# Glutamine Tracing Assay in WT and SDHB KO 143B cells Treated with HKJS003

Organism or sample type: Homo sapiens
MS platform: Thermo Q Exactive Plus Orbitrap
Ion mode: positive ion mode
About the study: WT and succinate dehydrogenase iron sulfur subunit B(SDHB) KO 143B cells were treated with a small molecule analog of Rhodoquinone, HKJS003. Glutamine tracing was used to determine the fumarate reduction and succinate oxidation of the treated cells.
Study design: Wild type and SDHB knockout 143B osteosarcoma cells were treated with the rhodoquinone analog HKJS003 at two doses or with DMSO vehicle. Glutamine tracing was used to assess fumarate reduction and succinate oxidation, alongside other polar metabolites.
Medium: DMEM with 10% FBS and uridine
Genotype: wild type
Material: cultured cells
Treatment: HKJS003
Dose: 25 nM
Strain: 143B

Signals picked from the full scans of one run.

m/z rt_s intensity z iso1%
183.138 576 4.1e4 - -
246.054 576 4.0e4 - -
436.342 576 3.6e4 - -
164.144 576 3.5e4 - -
117.067 576 2.6e4 - -
290.146 578 3.0e5 1 10
338.076 578 1.7e5 - -
261.031 578 7.1e4 - -
223.086 578 6.1e4 - -
256.928 578 5.8e4 - -
120.966 578 5.6e4 - -
193.122 578 3.3e4 - -
205.004 578 3.2e4 - -
109.029 579 2.9e5 - -
91.055 579 6.0e4 - -
118.082 579 5.1e4 - -
81.034 579 4.4e4 - -
313.321 579 3.7e4 - -
240.925 579 3.6e4 - -
272.186 579 3.3e4 - -
211.169 579 3.0e4 - -
161.096 579 3.0e4 - -
267.064 581 3.4e5 - -
376.971 581 2.5e5 - -
322.016 581 2.4e5 - -
280.990 581 2.3e5 - -
321.018 581 1.9e5 - -
378.966 581 1.4e5 - -
414.884 581 1.0e5 - -
239.070 581 8.9e4 - -
160.043 581 8.5e4 - -
501.062 581 7.1e4 - -
461.918 581 6.7e4 - -
324.014 581 4.7e4 - -
282.987 581 4.7e4 - -
558.962 581 3.8e4 - -
194.154 581 3.6e4 - -
220.133 581 3.6e4 - -
232.170 581 3.5e4 - -
120.091 581 3.0e4 - -
131.047 581 2.9e4 - -
279.992 582 1.6e5 - -
377.968 582 9.8e4 - -
474.948 582 9.4e4 1 43
416.860 582 9.3e4 - -
438.842 582 6.5e4 - -
235.005 582 5.9e4 - -
310.086 582 5.1e4 - -
154.098 582 4.7e4 - -
196.133 582 4.5e4 - -
184.048 582 4.4e4 - -
239.201 582 3.8e4 - -
124.059 582 3.8e4 - -
84.064 582 3.7e4 - -
304.176 582 2.8e4 - -
336.894 584 1.2e5 - -
398.953 584 9.8e4 - -
202.108 584 4.6e4 - -
171.005 584 3.5e4 - -
333.300 584 3.1e4 - -
179.092 584 3.0e4 - -
262.140 585 2.4e5 - -
304.162 585 1.3e5 - -
130.164 585 8.0e4 - -
335.932 585 4.5e4 - -
159.100 585 4.2e4 - -
396.861 585 3.5e4 - -
306.095 586 1.5e5 - -
225.016 586 5.3e4 - -
236.165 586 4.2e4 - -
400.949 586 4.1e4 - -
243.026 588 3.8e5 - -
131.118 588 2.4e5 - -
310.113 588 1.6e5 - -
261.037 588 1.5e5 - -
358.876 588 1.1e5 - -
311.110 588 1.1e5 - -
297.120 588 9.0e4 - -
313.122 588 8.5e4 - -
314.120 588 8.3e4 - -
278.910 588 7.9e4 - -
436.866 588 4.5e4 - -
132.077 588 4.0e4 - -
165.102 588 3.8e4 - -
418.843 588 3.4e4 - -
208.133 588 3.2e4 - -
311.294 588 2.9e4 - -
378.049 588 2.8e4 - -
185.184 588 2.8e4 - -
132.066 588 2.6e4 - -
298.116 589 7.2e4 - -
210.099 589 6.2e4 - -
74.102 589 5.2e4 - -
381.952 589 5.2e4 - -
313.029 589 4.1e4 - -
205.082 591 1.3e5 - -
219.005 591 8.6e4 - -
336.105 591 5.9e4 - -
259.957 591 4.1e4 - -
293.099 591 2.7e4 - -
258.662 592 5.5e4 - -
70.049 592 3.6e4 - -
200.128 592 3.0e4 - -
276.155 594 1.8e5 - -
273.037 594 1.1e5 - -
130.154 594 7.5e4 - -
211.096 594 5.2e4 - -
725.926 594 5.1e4 - -
178.086 594 3.1e4 - -
510.994 595 2.8e5 - -
553.061 595 1.6e5 - -
627.949 595 1.3e5 - -
260.197 595 1.1e5 - -
91.054 595 6.6e4 - -
567.970 595 5.1e4 - -
118.091 595 5.0e4 - -
105.070 595 3.8e4 - -
529.970 597 3.8e5 1 33
570.999 597 2.8e5 1 35
97.029 597 1.4e5 - -
187.013 597 6.7e4 - -
152.070 597 5.7e4 - -
399.250 597 5.4e4 - -
573.991 597 5.1e4 - -
166.046 597 3.6e4 - -
225.185 597 3.5e4 - -
214.180 597 3.4e4 - -
152.100 597 3.1e4 - -
74.118 597 2.9e4 - -
186.016 598 3.1e5 - -
450.067 598 1.3e5 - -
511.991 598 9.7e4 - -
546.999 598 5.0e4 - -
391.284 598 4.9e4 - -
133.086 598 4.5e4 - -
211.169 598 3.9e4 - -
144.066 598 3.7e4 - -
708.511 598 3.2e4 - -
107.086 598 3.1e4 - -
612.120 599 3.3e5 1 23
205.155 599 1.9e5 - -
567.062 599 1.3e5 - -
529.987 599 1.0e5 - -
88.040 599 9.2e4 - -
532.964 599 5.7e4 - -
207.998 599 5.1e4 - -
502.987 599 4.7e4 - -
629.946 599 4.1e4 - -
205.004 599 4.1e4 - -
212.106 599 3.7e4 - -
589.045 601 3.2e5 1 21
97.029 601 1.5e5 - -
104.111 601 1.0e5 - -
104.110 601 9.0e4 - -
176.038 601 8.9e4 - -
255.232 601 4.0e4 - -
198.149 601 3.0e4 - -
426.991 602 1.2e5 - -
611.026 602 8.1e4 - -
195.080 602 4.9e4 - -
191.066 604 2.6e5 - -
319.114 604 4.9e4 - -
124.059 604 4.9e4 - -
274.014 604 4.5e4 - -
257.153 604 3.9e4 - -
291.130 605 2.1e5 - -
337.172 605 8.2e4 - -
293.137 605 8.0e4 - -
294.140 605 7.6e4 - -
105.104 605 5.6e4 - -
234.185 605 5.6e4 - -
192.062 605 5.3e4 - -
134.045 605 5.3e4 - -
145.097 605 4.7e4 - -
125.096 605 4.4e4 - -
214.099 605 4.3e4 - -
87.045 605 4.2e4 - -
379.916 605 3.5e4 - -
111.081 605 3.3e4 - -
295.143 607 2.1e5 - -
222.116 607 6.8e4 - -
130.154 608 7.5e4 - -
364.065 608 5.1e4 - -
150.078 608 4.2e4 - -
160.133 608 3.9e4 - -
220.133 608 3.6e4 - -
289.274 608 3.2e4 - -
158.922 608 2.8e4 - -
101.060 610 4.1e4 - -
194.154 610 3.3e4 - -
303.048 611 9.9e4 - -
309.166 611 5.4e4 - -
208.133 611 3.9e4 - -
259.957 611 3.9e4 - -
127.123 611 3.2e4 - -
229.236 611 2.7e4 - -
305.001 613 1.6e5 - -
543.050 613 8.7e4 - -
402.978 613 6.8e4 - -
137.059 613 4.8e4 - -
